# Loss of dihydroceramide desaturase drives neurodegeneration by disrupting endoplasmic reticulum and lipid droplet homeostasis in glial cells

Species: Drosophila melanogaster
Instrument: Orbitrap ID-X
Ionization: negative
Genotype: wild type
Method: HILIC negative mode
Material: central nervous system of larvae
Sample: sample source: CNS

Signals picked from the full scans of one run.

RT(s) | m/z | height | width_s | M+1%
808 | 116.934 | 2.8e3 | 15 | -
808 | 171.139 | 2.1e3 | 72 | -
808 | 122.025 | 2.0e3 | 13 | -
808 | 123.020 | 2.0e3 | 25 | -
810 | 78.959 | 4.5e3 | 10 | -
810 | 107.934 | 4.2e3 | 25 | -
810 | 176.961 | 3.8e3 | 29 | -
810 | 137.035 | 3.6e3 | 10 | -
810 | 129.019 | 3.4e3 | 15 | -
810 | 570.849 | 3.4e3 | 75 | -
810 | 144.057 | 3.0e3 | 17 | -
810 | 160.025 | 2.3e3 | 43 | -
810 | 153.030 | 2.2e3 | 15 | -
810 | 72.993 | 2.1e3 | 33 | -
810 | 135.056 | 2.0e3 | 17 | -
812 | 93.008 | 2.5e4 | 15 | -
812 | 132.020 | 6.4e3 | 108 | -
812 | 157.123 | 4.5e3 | 25 | -
812 | 136.051 | 4.2e3 | 13 | -
812 | 124.040 | 4.2e3 | 12 | -
812 | 100.040 | 4.1e3 | 21 | -
812 | 76.970 | 3.8e3 | 17 | -
812 | 102.056 | 3.7e3 | 15 | -
812 | 141.030 | 3.3e3 | 33 | -
812 | 118.041 | 3.1e3 | 31 | -
812 | 283.259 | 3.0e3 | 29 | -
812 | 154.942 | 3.0e3 | 35 | -
812 | 200.953 | 2.4e3 | 37 | -
812 | 146.025 | 2.3e3 | 39 | -
812 | 147.030 | 2.2e3 | 15 | -
814 | 134.047 | 1.0e4 | 10 | -
814 | 95.980 | 5.1e3 | 170 | -
814 | 142.051 | 4.9e3 | 15 | -
814 | 162.982 | 2.7e3 | 13 | -
814 | 67.030 | 2.3e3 | 42 | -
814 | 73.029 | 1.8e3 | 29 | -
816 | 114.936 | 6.3e3 | 27 | -
816 | 93.019 | 6.2e3 | 44 | -
816 | 107.934 | 4.8e3 | 35 | -
816 | 137.035 | 3.9e3 | 27 | -
816 | 115.040 | 3.0e3 | 19 | -
816 | 103.015 | 2.8e3 | 12 | -
816 | 132.057 | 2.6e3 | 23 | -
816 | 151.051 | 2.2e3 | 74 | -
816 | 113.024 | 2.1e3 | 19 | -
816 | 127.897 | 1.9e3 | 33 | -
818 | 99.019 | 8.6e3 | 18 | -
818 | 125.900 | 5.3e3 | 51 | -
818 | 102.020 | 4.9e3 | 47 | -
818 | 78.959 | 4.0e3 | 10 | -
818 | 98.967 | 3.1e3 | 29 | -
818 | 115.051 | 2.6e3 | 31 | -
818 | 162.031 | 2.4e3 | 33 | -
818 | 153.030 | 2.3e3 | 70 | -
818 | 108.045 | 2.1e3 | 29 | -
820 | 93.008 | 2.4e4 | 8 | -
820 | 110.025 | 3.3e3 | 18 | -
820 | 94.030 | 3.0e3 | 23 | -
820 | 104.035 | 2.0e3 | 52 | -
822 | 98.025 | 2.4e4 | 41 | -
822 | 157.052 | 9.8e3 | 25 | -
822 | 118.051 | 6.0e3 | 100 | -
822 | 88.004 | 5.0e3 | 87 | -
822 | 112.040 | 3.3e3 | 33 | -
822 | 107.050 | 2.4e3 | 20 | -
822 | 129.019 | 2.3e3 | 8 | -
822 | 156.041 | 2.0e3 | 29 | -
822 | 81.046 | 2.0e3 | 12 | -
822 | 94.001 | 1.8e3 | 18 | -
824 | 68.014 | 1.6e4 | 23 | -
824 | 96.009 | 3.7e3 | 16 | -
824 | 136.051 | 3.4e3 | 78 | -
824 | 112.004 | 3.4e3 | 29 | -
824 | 86.025 | 3.4e3 | 29 | -
824 | 120.057 | 3.2e3 | 22 | -
824 | 129.056 | 2.9e3 | 14 | -
824 | 101.036 | 1.9e3 | 10 | -
826 | 94.993 | 1.4e4 | 18 | -
826 | 93.019 | 5.7e3 | 8 | -
826 | 164.071 | 3.5e3 | 12 | -
826 | 123.056 | 2.8e3 | 37 | -
826 | 154.026 | 2.2e3 | 23 | -
828 | 102.056 | 3.6e3 | 16 | -
828 | 117.046 | 2.1e3 | 50 | -
830 | 142.051 | 5.2e3 | 23 | -
830 | 130.041 | 4.0e3 | 33 | -
830 | 127.051 | 3.2e3 | 14 | -
830 | 139.051 | 3.1e3 | 14 | -
830 | 175.960 | 2.7e3 | 23 | -
830 | 113.024 | 2.3e3 | 20 | -
830 | 125.024 | 2.2e3 | 27 | -
832 | 350.921 | 2.5e4 | 163 | -
832 | 74.025 | 2.4e4 | 27 | -
832 | 94.993 | 1.7e4 | 10 | -
832 | 164.072 | 3.7e3 | 29 | -
832 | 115.040 | 3.2e3 | 25 | -
832 | 108.020 | 3.0e3 | 17 | -
832 | 85.029 | 2.8e3 | 8 | -
832 | 103.015 | 2.8e3 | 14 | -
832 | 216.922 | 2.4e3 | 68 | -
832 | 81.046 | 2.3e3 | 16 | -
832 | 116.959 | 2.0e3 | 10 | -
832 | 138.935 | 2.0e3 | 45 | -
832 | 118.009 | 1.8e3 | 45 | -
832 | 164.046 | 1.8e3 | 25 | -
832 | 165.067 | 1.8e3 | 135 | -
834 | 100.040 | 5.1e3 | 64 | -
834 | 75.009 | 4.6e3 | 39 | -
834 | 176.961 | 4.3e3 | 50 | -
834 | 173.494 | 4.3e3 | 10 | -
834 | 125.035 | 3.5e3 | 14 | -
834 | 526.886 | 3.5e3 | 118 | -
834 | 123.056 | 3.0e3 | 39 | -
834 | 181.052 | 2.6e3 | 19 | -
834 | 157.949 | 2.6e3 | 8 | -
834 | 98.967 | 2.5e3 | 16 | -
834 | 144.057 | 2.5e3 | 35 | -
834 | 215.937 | 2.2e3 | 64 | -
834 | 199.170 | 2.0e3 | 45 | -
834 | 67.030 | 1.8e3 | 23 | -
836 | 93.019 | 5.3e3 | 12 | -
836 | 191.020 | 3.2e3 | 87 | -
836 | 105.046 | 2.8e3 | 15 | -
836 | 136.040 | 2.7e3 | 18 | -
837 | 114.936 | 4.7e3 | 12 | -
837 | 130.051 | 3.7e3 | 20 | -
837 | 94.992 | 3.0e3 | 37 | -
837 | 142.041 | 3.0e3 | 81 | -
837 | 86.025 | 2.5e3 | 8 | -
837 | 93.035 | 2.3e3 | 23 | -
837 | 150.989 | 2.3e3 | 43 | -
837 | 162.031 | 2.2e3 | 23 | -
837 | 143.108 | 2.1e3 | 31 | -
839 | 74.994 | 5.7e3 | 20 | -
839 | 124.040 | 4.6e3 | 45 | -
839 | 157.123 | 4.4e3 | 29 | -
839 | 372.890 | 4.4e3 | 105 | -
839 | 171.103 | 3.5e3 | 50 | -
839 | 76.970 | 3.1e3 | 14 | -
839 | 283.259 | 2.0e3 | 10 | -
839 | 132.057 | 2.0e3 | 15 | -
839 | 570.834 | 1.9e3 | 22 | -
841 | 96.960 | 6.0e3 | 62 | -
841 | 78.959 | 5.0e3 | 10 | -
841 | 120.972 | 2.1e3 | 19 | -
843 | 129.019 | 2.7e3 | 21 | -
845 | 75.009 | 4.2e3 | 17 | -
845 | 216.922 | 2.4e3 | 19 | -
845 | 115.051 | 2.2e3 | 21 | -
845 | 157.087 | 2.2e3 | 112 | -
845 | 154.960 | 2.0e3 | 29 | -
845 | 143.071 | 1.9e3 | 50 | -
845 | 134.061 | 1.8e3 | 66 | -
847 | 111.020 | 6.0e3 | 41 | -
847 | 158.082 | 2.3e3 | 93 | -
847 | 218.921 | 2.0e3 | 33 | -
847 | 146.036 | 1.9e3 | 10 | -
847 | 146.024 | 1.9e3 | 16 | -
849 | 93.019 | 5.4e3 | 16 | -
849 | 115.040 | 2.9e3 | 21 | -
849 | 87.045 | 2.8e3 | 12 | -
849 | 108.020 | 2.7e3 | 17 | -
849 | 120.056 | 2.1e3 | 14 | -
849 | 122.036 | 2.0e3 | 21 | -
851 | 98.025 | 2.2e4 | 14 | -
851 | 194.906 | 9.3e3 | 8 | -
851 | 74.994 | 6.9e3 | 21 | -
851 | 96.009 | 3.7e3 | 18 | -
851 | 103.015 | 3.0e3 | 14 | -
851 | 105.046 | 2.7e3 | 23 | -
851 | 154.026 | 2.4e3 | 16 | -
851 | 118.009 | 2.0e3 | 16 | -
851 | 108.045 | 1.8e3 | 27 | -
853 | 78.959 | 4.8e3 | 16 | -
853 | 137.036 | 3.5e3 | 19 | -
853 | 191.020 | 2.5e3 | 48 | -
853 | 132.057 | 2.3e3 | 16 | -
853 | 113.024 | 2.2e3 | 37 | -
855 | 111.020 | 5.2e3 | 12 | -
855 | 94.030 | 3.3e3 | 17 | -
855 | 171.102 | 2.9e3 | 10 | -
855 | 107.050 | 2.6e3 | 33 | -
855 | 101.036 | 2.1e3 | 41 | -
855 | 73.029 | 2.0e3 | 27 | -
855 | 147.030 | 1.9e3 | 17 | -
857 | 112.052 | 5.9e3 | 155 | -
857 | 102.056 | 3.8e3 | 47 | -
857 | 87.045 | 3.8e3 | 19 | -
857 | 110.025 | 3.1e3 | 27 | -
857 | 127.051 | 3.1e3 | 23 | -
857 | 107.934 | 2.7e3 | 12 | -
857 | 143.035 | 2.6e3 | 18 | -
857 | 129.019 | 2.5e3 | 12 | -
857 | 120.972 | 1.9e3 | 19 | -
859 | 91.030 | 1.6e4 | 12 | -
859 | 93.019 | 5.5e3 | 16 | -
859 | 132.020 | 4.2e3 | 10 | -
859 | 129.056 | 3.9e3 | 19 | -
859 | 98.967 | 3.2e3 | 39 | -
859 | 150.989 | 2.9e3 | 52 | -
859 | 71.014 | 1.9e3 | 12 | -
859 | 572.825 | 1.8e3 | 74 | -
861 | 94.980 | 2.4e4 | 37 | -
861 | 68.014 | 1.7e4 | 39 | -
861 | 93.000 | 7.7e3 | 8 | 9
861 | 142.051 | 5.3e3 | 12 | -
861 | 141.030 | 3.4e3 | 53 | -
861 | 76.970 | 3.1e3 | 31 | -
861 | 139.051 | 3.0e3 | 16 | -
861 | 216.922 | 2.4e3 | 39 | -
861 | 118.009 | 2.3e3 | 10 | -
861 | 122.025 | 2.2e3 | 17 | -
863 | 112.040 | 3.6e3 | 23 | -
863 | 127.015 | 2.1e3 | 35 | -
863 | 88.988 | 2.1e3 | 23 | -
865 | 94.993 | 2.4e4 | 10 | -
865 | 125.900 | 4.0e3 | 23 | -
865 | 143.035 | 3.5e3 | 21 | -
865 | 111.056 | 3.0e3 | 14 | -
865 | 120.972 | 2.6e3 | 12 | -
865 | 150.056 | 2.1e3 | 17 | -
867 | 111.020 | 4.6e3 | 8 | -
867 | 137.035 | 4.4e3 | 12 | -
867 | 138.031 | 4.3e3 | 43 | -
867 | 103.015 | 3.4e3 | 14 | -
867 | 107.934 | 3.2e3 | 12 | -
867 | 166.957 | 2.8e3 | 41 | -
867 | 118.041 | 2.7e3 | 21 | -
867 | 162.031 | 2.6e3 | 16 | -
867 | 158.950 | 2.2e3 | 16 | -
869 | 100.986 | 1.9e4 | 66 | -
869 | 117.019 | 4.6e3 | 37 | -
869 | 157.123 | 3.6e3 | 10 | -
869 | 67.030 | 2.2e3 | 10 | -
869 | 165.030 | 1.9e3 | 68 | -
870 | 98.025 | 2.5e4 | 39 | -
870 | 89.024 | 2.0e4 | 72 | -
870 | 133.041 | 3.5e3 | 15 | -
870 | 85.029 | 3.4e3 | 23 | -
870 | 112.040 | 3.3e3 | 14 | -
870 | 162.982 | 2.9e3 | 84 | -
870 | 108.045 | 2.2e3 | 23 | -
872 | 106.041 | 4.2e3 | 64 | -
872 | 114.936 | 4.0e3 | 39 | -
872 | 132.057 | 2.6e3 | 19 | -
872 | 73.029 | 2.0e3 | 39 | -
872 | 283.259 | 2.0e3 | 23 | -
874 | 107.025 | 3.9e3 | 77 | -
874 | 115.051 | 2.5e3 | 27 | -
874 | 146.036 | 2.1e3 | 19 | -
876 | 68.014 | 1.7e4 | 19 | -
876 | 74.994 | 6.1e3 | 23 | -
876 | 103.015 | 3.0e3 | 10 | -
876 | 96.045 | 1.8e3 | 21 | -
878 | 173.495 | 4.7e3 | 37 | -
878 | 151.051 | 2.1e3 | 27 | -
878 | 122.036 | 2.0e3 | 19 | -
878 | 129.039 | 1.8e3 | 77 | -
880 | 74.025 | 2.3e4 | 19 | -
880 | 157.052 | 9.0e3 | 12 | -
880 | 164.072 | 4.1e3 | 37 | -
880 | 112.004 | 3.6e3 | 17 | -
880 | 194.906 | 3.3e3 | 17 | -
880 | 107.050 | 2.6e3 | 8 | -
880 | 143.108 | 1.9e3 | 29 | -
882 | 91.030 | 1.7e4 | 23 | -
882 | 132.020 | 5.3e3 | 50 | -
882 | 125.035 | 3.5e3 | 14 | -
882 | 108.020 | 2.7e3 | 23 | -
882 | 120.057 | 2.6e3 | 31 | -
882 | 150.056 | 2.5e3 | 23 | -
882 | 146.025 | 1.8e3 | 23 | -
884 | 129.056 | 3.3e3 | 17 | -
884 | 148.052 | 2.7e3 | 56 | -
884 | 283.259 | 2.4e3 | 15 | -
884 | 131.035 | 2.2e3 | 68 | -
886 | 130.087 | 2.2e4 | 81 | -
886 | 136.040 | 3.6e3 | 68 | -
886 | 171.103 | 3.2e3 | 37 | -
886 | 129.019 | 3.2e3 | 39 | -
886 | 158.036 | 2.9e3 | 21 | -
886 | 127.015 | 2.7e3 | 23 | -
886 | 118.009 | 2.4e3 | 58 | -
886 | 107.050 | 2.4e3 | 10 | -
886 | 139.051 | 2.3e3 | 19 | -
886 | 154.026 | 1.9e3 | 29 | -
886 | 135.056 | 1.8e3 | 54 | -
886 | 115.076 | 1.8e3 | 41 | -
888 | 111.020 | 5.6e3 | 33 | -
888 | 98.024 | 4.7e3 | 33 | -
888 | 86.025 | 4.0e3 | 60 | -
888 | 94.030 | 3.6e3 | 17 | -
888 | 157.949 | 1.9e3 | 8 | -
890 | 97.040 | 6.3e3 | 27 | -
890 | 111.056 | 3.8e3 | 19 | -
890 | 103.015 | 3.5e3 | 23 | -
890 | 116.934 | 2.4e3 | 19 | -
890 | 122.036 | 2.3e3 | 12 | -
892 | 157.052 | 9.4e3 | 23 | -
892 | 130.051 | 4.3e3 | 41 | -
892 | 133.041 | 3.8e3 | 35 | -
892 | 88.004 | 3.8e3 | 21 | -
892 | 176.961 | 3.2e3 | 15 | -
892 | 116.959 | 1.8e3 | 21 | -
894 | 89.024 | 2.0e4 | 15 | -
894 | 91.030 | 2.0e4 | 15 | -
894 | 100.040 | 4.9e3 | 35 | -
894 | 173.493 | 4.5e3 | 19 | -
894 | 137.035 | 4.0e3 | 25 | -
894 | 107.934 | 4.0e3 | 27 | -
894 | 127.051 | 3.3e3 | 15 | -
894 | 112.004 | 3.2e3 | 8 | -
894 | 155.046 | 2.7e3 | 19 | -
894 | 175.960 | 2.7e3 | 29 | -
894 | 115.051 | 2.5e3 | 14 | -
894 | 113.024 | 2.2e3 | 25 | -
896 | 113.036 | 2.0e4 | 130 | -
896 | 142.051 | 5.6e3 | 43 | -
896 | 117.019 | 4.0e3 | 29 | -
896 | 78.959 | 3.6e3 | 12 | -
896 | 139.051 | 3.2e3 | 10 | -
896 | 194.868 | 2.2e3 | 23 | -
896 | 81.046 | 2.2e3 | 19 | -
896 | 150.056 | 2.1e3 | 23 | -
896 | 165.067 | 1.9e3 | 31 | -
898 | 123.056 | 3.2e3 | 41 | -
898 | 85.029 | 3.2e3 | 10 | -
898 | 141.030 | 3.0e3 | 35 | -
898 | 129.056 | 2.9e3 | 12 | -
898 | 143.108 | 2.6e3 | 52 | -
898 | 105.046 | 2.3e3 | 19 | -
898 | 132.057 | 2.2e3 | 17 | -
899 | 125.035 | 3.7e3 | 10 | -
899 | 118.041 | 3.3e3 | 15 | -
899 | 191.019 | 2.4e3 | 12 | -
899 | 148.061 | 1.9e3 | 15 | -
901 | 74.025 | 2.3e4 | 39 | -
901 | 164.072 | 3.6e3 | 14 | -
901 | 107.050 | 3.0e3 | 19 | -
901 | 116.934 | 2.9e3 | 25 | -
901 | 147.030 | 1.9e3 | 21 | -
903 | 114.936 | 6.7e3 | 25 | -
903 | 94.980 | 4.8e3 | 8 | -
903 | 157.123 | 4.3e3 | 15 | -
903 | 112.040 | 3.5e3 | 33 | -
903 | 154.942 | 3.3e3 | 56 | -
903 | 194.868 | 3.2e3 | 12 | -
903 | 120.972 | 2.9e3 | 15 | -
903 | 155.046 | 2.9e3 | 15 | -
903 | 144.057 | 2.6e3 | 56 | -
903 | 154.026 | 2.1e3 | 8 | -
905 | 76.970 | 4.0e3 | 48 | -
905 | 96.009 | 3.9e3 | 25 | -
905 | 108.020 | 3.0e3 | 19 | -
905 | 136.077 | 1.9e3 | 29 | -
907 | 115.051 | 2.7e3 | 15 | -
909 | 111.056 | 4.2e3 | 29 | -
909 | 117.019 | 4.0e3 | 21 | -
909 | 112.004 | 3.9e3 | 17 | -
909 | 162.031 | 2.8e3 | 56 | -
909 | 113.024 | 2.3e3 | 12 | -
911 | 94.980 | 2.4e4 | 10 | -
911 | 99.019 | 9.2e3 | 89 | -
911 | 97.040 | 6.5e3 | 10 | -
911 | 93.019 | 6.1e3 | 43 | -
911 | 111.020 | 5.3e3 | 23 | -
911 | 142.051 | 5.0e3 | 14 | -
911 | 148.052 | 4.1e3 | 39 | -
911 | 116.025 | 3.8e3 | 44 | -
911 | 176.961 | 3.1e3 | 52 | -
911 | 212.835 | 3.1e3 | 25 | -
911 | 129.056 | 3.0e3 | 14 | -
911 | 162.982 | 2.8e3 | 15 | -
911 | 175.960 | 2.8e3 | 25 | -
911 | 187.097 | 2.8e3 | 8 | -
911 | 171.103 | 2.7e3 | 19 | -
913 | 89.024 | 1.9e4 | 23 | -
913 | 124.040 | 5.5e3 | 72 | -
913 | 78.959 | 4.2e3 | 15 | -
913 | 136.040 | 3.3e3 | 15 | -
913 | 141.030 | 2.7e3 | 12 | -
913 | 181.052 | 2.3e3 | 46 | -
913 | 94.001 | 2.3e3 | 35 | -
913 | 158.082 | 1.9e3 | 44 | -
915 | 194.906 | 4.2e3 | 39 | -
915 | 87.045 | 3.9e3 | 68 | -
915 | 120.057 | 2.9e3 | 21 | -
915 | 132.057 | 2.5e3 | 37 | -
915 | 122.036 | 2.5e3 | 23 | -
915 | 151.051 | 2.2e3 | 29 | -
917 | 101.036 | 1.9e3 | 21 | -
919 | 116.025 | 3.7e3 | 8 | -
919 | 196.867 | 2.9e3 | 48 | -
919 | 194.869 | 2.7e3 | 10 | -
921 | 91.030 | 1.9e4 | 33 | -
921 | 99.019 | 8.6e3 | 25 | -
921 | 94.013 | 4.5e3 | 19 | -
921 | 88.004 | 4.4e3 | 21 | -
921 | 133.041 | 3.7e3 | 17 | -
921 | 159.031 | 3.7e3 | 23 | -
